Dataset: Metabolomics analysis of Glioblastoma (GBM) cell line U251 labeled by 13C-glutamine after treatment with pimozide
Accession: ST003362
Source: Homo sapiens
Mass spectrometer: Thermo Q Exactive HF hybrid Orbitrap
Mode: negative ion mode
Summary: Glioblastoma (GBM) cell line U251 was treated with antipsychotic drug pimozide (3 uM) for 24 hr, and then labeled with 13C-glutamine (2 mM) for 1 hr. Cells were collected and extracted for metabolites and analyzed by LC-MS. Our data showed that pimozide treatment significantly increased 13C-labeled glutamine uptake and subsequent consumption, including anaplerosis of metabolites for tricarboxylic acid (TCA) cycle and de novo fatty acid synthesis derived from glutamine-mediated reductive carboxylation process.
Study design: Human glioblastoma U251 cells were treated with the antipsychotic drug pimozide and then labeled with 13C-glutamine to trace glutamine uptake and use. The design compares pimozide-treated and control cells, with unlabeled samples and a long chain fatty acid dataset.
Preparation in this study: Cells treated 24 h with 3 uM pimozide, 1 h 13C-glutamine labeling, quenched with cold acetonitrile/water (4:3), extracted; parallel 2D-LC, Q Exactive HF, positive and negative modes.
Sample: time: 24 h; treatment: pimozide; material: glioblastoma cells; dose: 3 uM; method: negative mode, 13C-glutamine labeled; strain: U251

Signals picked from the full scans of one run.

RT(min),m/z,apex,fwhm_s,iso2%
4.73,224.997,2.6e5,1,-
4.73,286.995,2.6e5,1,-
4.73,94.995,2.5e5,1,-
4.73,242.989,2.3e5,1,-
4.73,289.011,2.3e5,2,-
4.73,389.007,2.2e5,2,-
4.73,230.987,2.1e5,1,-
4.73,298.995,2.1e5,2,-
4.73,301.011,1.9e5,1,-
4.73,262.993,1.9e5,1,-
4.73,212.996,1.8e5,1,-
4.73,264.992,1.8e5,2,-
4.73,265.147,1.3e6,1,-
4.73,259.001,9.8e5,1,13
4.73,276.992,8.1e5,1,-
4.73,244.985,6.5e5,1,-
4.73,241.010,5.5e5,1,-
4.73,257.139,5.4e5,1,-
4.73,162.999,4.0e5,1,-
4.73,115.076,3.8e5,1,-
4.73,192.989,3.1e5,1,-
4.73,200.998,2.9e5,1,-
4.73,293.179,2.8e5,1,-
4.73,257.004,2.5e5,2,-
4.73,212.979,2.4e5,1,-
4.73,339.200,2.1e5,1,-
4.73,304.986,2.0e5,1,-
4.73,269.004,2.0e5,2,-
4.73,321.017,1.9e5,2,-
4.74,194.989,1.3e6,1,-
4.74,226.995,1.3e6,1,-
4.74,325.184,6.7e5,1,-
4.74,187.061,4.7e5,1,-
4.74,311.168,4.6e5,1,-
4.74,168.990,4.6e5,1,-
4.74,142.992,2.5e5,1,-
4.74,217.108,2.2e5,2,-
4.74,367.003,2.2e5,6,-
4.74,137.024,2.1e5,1,-
4.74,233.004,2.1e5,1,-
4.74,128.997,2.0e5,1,-
4.74,182.009,1.8e5,1,-
4.74,206.989,1.8e5,2,-
4.74,162.982,1.6e6,1,-
4.74,130.993,1.4e6,1,-
4.74,171.066,1.2e6,1,-
4.74,209.004,7.9e5,1,-
4.74,118.993,7.5e5,1,-
4.74,449.007,2.2e5,2,-
4.74,481.014,2.2e5,2,-
4.74,297.153,2.1e5,1,-
4.74,127.076,2.1e5,1,-
4.74,513.020,2.0e5,2,-
4.74,317.006,2.0e5,3,-
4.74,254.989,1.9e5,2,-
4.74,403.165,1.9e5,1,-
4.74,495.032,1.9e5,1,-
4.74,334.996,1.9e5,6,-
4.74,463.025,2.2e5,2,-
4.74,147.066,2.2e5,2,-
4.74,170.987,2.2e5,2,-
4.74,176.998,1.3e6,1,-
4.74,183.066,2.9e5,1,-
4.74,431.019,2.1e5,2,-
4.74,399.011,2.0e5,3,-
4.75,158.987,2.6e5,1,-
4.75,92.996,7.2e5,2,-
4.75,222.983,4.8e5,1,-
4.76,87.045,2.2e5,2,-
4.76,144.992,1.7e6,1,-
4.76,152.997,2.0e5,2,-
4.76,159.007,1.9e5,3,-
4.76,116.921,2.1e5,3,-
4.76,207.030,1.9e5,1,-
4.77,172.992,1.9e5,1,-
4.77,115.921,1.8e6,3,-
4.77,342.087,2.0e5,1,-
4.77,255.822,9.7e5,2,-
4.77,257.819,9.4e5,2,-
4.77,118.924,8.8e5,3,-
4.77,148.007,5.1e5,2,-
4.77,145.924,3.1e5,3,-
4.77,100.926,2.7e5,3,-
4.77,137.011,2.1e5,3,-
4.77,98.939,2.0e5,3,-
4.77,259.816,3.2e5,2,-
4.78,226.978,2.1e5,1,-
4.78,306.026,6.8e5,1,-
4.78,173.046,4.8e5,3,-
4.79,316.898,2.1e5,2,-
4.79,352.875,4.2e5,1,91
4.79,260.021,2.1e5,1,-
4.79,385.074,2.0e5,1,-
4.79,291.959,3.2e5,2,-
4.79,158.046,1.8e5,2,-
4.79,114.056,5.1e5,2,-
4.79,364.102,3.1e5,2,-
4.80,349.013,2.9e5,6,-
4.80,384.130,1.9e5,1,-
4.80,176.875,3.5e5,2,-
